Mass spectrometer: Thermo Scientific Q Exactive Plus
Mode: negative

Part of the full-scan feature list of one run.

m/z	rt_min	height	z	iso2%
512.267	11.85	1.5e5	1	-
1195.563	11.85	1.2e5	1	22
139.022	11.85	1.1e5	-	-
444.297	11.86	4.0e5	1	-
187.134	11.86	1.3e5	-	-
343.260	11.86	1.2e5	-	-
535.274	11.87	3.1e5	1	-
481.238	11.87	1.5e5	-	-
496.350	11.89	3.6e5	1	-
464.219	11.89	1.8e5	1	-
287.612	11.89	1.2e5	2	-
599.252	11.90	1.7e5	-	-
473.109	11.90	1.4e5	1	-
301.120	11.90	1.0e5	-	-
447.308	11.90	1.0e5	-	-
402.232	11.91	5.2e5	1	-
627.246	11.91	1.6e5	-	-
327.266	11.91	1.4e5	-	-
155.874	11.91	1.3e5	-	-
191.008	11.91	1.2e5	-	-
331.249	11.91	2.5e5	-	-
124.002	11.91	2.4e5	-	-
540.376	11.91	2.0e5	1	-
809.492	11.91	1.9e5	1	11
290.198	11.91	1.5e5	1	-
553.321	11.91	1.2e5	-	-
551.345	11.91	1.1e5	1	-
435.287	11.91	1.0e5	-	-
589.332	11.93	9.2e5	1	6
444.297	11.93	4.5e5	1	-
95.055	11.93	1.1e5	-	-
87.049	11.93	5.5e5	-	-
799.435	11.93	3.4e5	-	-
822.452	11.93	3.3e5	1	13
800.434	11.93	2.9e5	1	12
851.454	11.93	2.7e5	1	-
737.409	11.93	2.5e5	-	-
87.047	11.93	1.9e5	-	-
551.324	11.93	1.1e5	-	-
418.264	11.93	1.1e5	-	-
765.466	11.95	6.4e5	1	11
553.339	11.95	2.5e5	1	-
551.305	11.95	1.6e5	1	-
911.554	11.96	8.6e5	1	15
957.544	11.96	5.3e5	1	-
375.195	11.96	3.5e5	1	6
1111.556	11.96	1.1e5	-	-
549.344	11.98	7.2e5	1	-
387.287	11.98	6.8e5	1	-
313.239	11.98	6.5e5	1	-
503.338	11.98	4.3e5	1	-
863.492	11.98	2.2e5	1	11
841.508	11.98	2.1e5	-	-
193.087	11.98	2.1e5	-	-
88.498	11.98	1.8e5	-	-
529.284	11.98	1.5e5	1	-
187.861	11.99	6.5e5	-	-
189.858	11.99	4.3e5	-	-
160.842	11.99	2.7e5	-	-
162.839	11.99	2.6e5	-	-
413.164	11.99	1.4e5	-	-
481.317	12.00	3.7e5	1	-
475.268	12.00	3.1e5	1	-
590.247	12.00	2.3e5	1	7
492.297	12.00	1.9e5	1	-
315.182	12.00	1.5e5	-	-
531.300	12.00	1.4e5	-	-
470.276	12.00	1.3e5	-	-
553.211	12.00	1.2e5	-	-
587.284	12.00	1.1e5	-	-
311.223	12.01	7.9e5	1	-
447.135	12.01	5.0e5	1	-
405.265	12.01	4.4e5	1	-
499.238	12.01	2.2e5	1	-
461.291	12.01	1.5e5	-	-
511.274	12.03	1.9e5	-	-
84.991	12.03	1.4e5	-	-
168.987	12.03	1.4e5	-	-
425.201	12.03	1.0e5	-	-
101.981	12.04	6.1e5	-	-
378.286	12.04	1.8e5	-	-
565.323	12.04	1.1e5	-	-
368.190	12.04	3.9e5	1	-
334.260	12.04	3.9e5	1	-
239.060	12.04	3.1e5	-	-
300.255	12.04	1.6e5	-	-
520.328	12.06	2.6e5	1	-
407.281	12.06	6.0e5	1	5
449.291	12.06	4.5e5	1	-
295.618	12.06	1.3e5	-	-
265.145	12.06	1.3e5	-	-
328.162	12.08	1.0e6	2	-
553.339	12.08	2.4e5	1	17
243.160	12.08	2.1e5	1	-
85.052	12.08	1.6e5	-	-
499.310	12.08	1.4e5	-	-
465.322	12.08	1.1e5	1	-
657.332	12.08	1.1e5	1	-
392.229	12.08	1.1e5	-	-
329.234	12.08	1.2e6	1	2
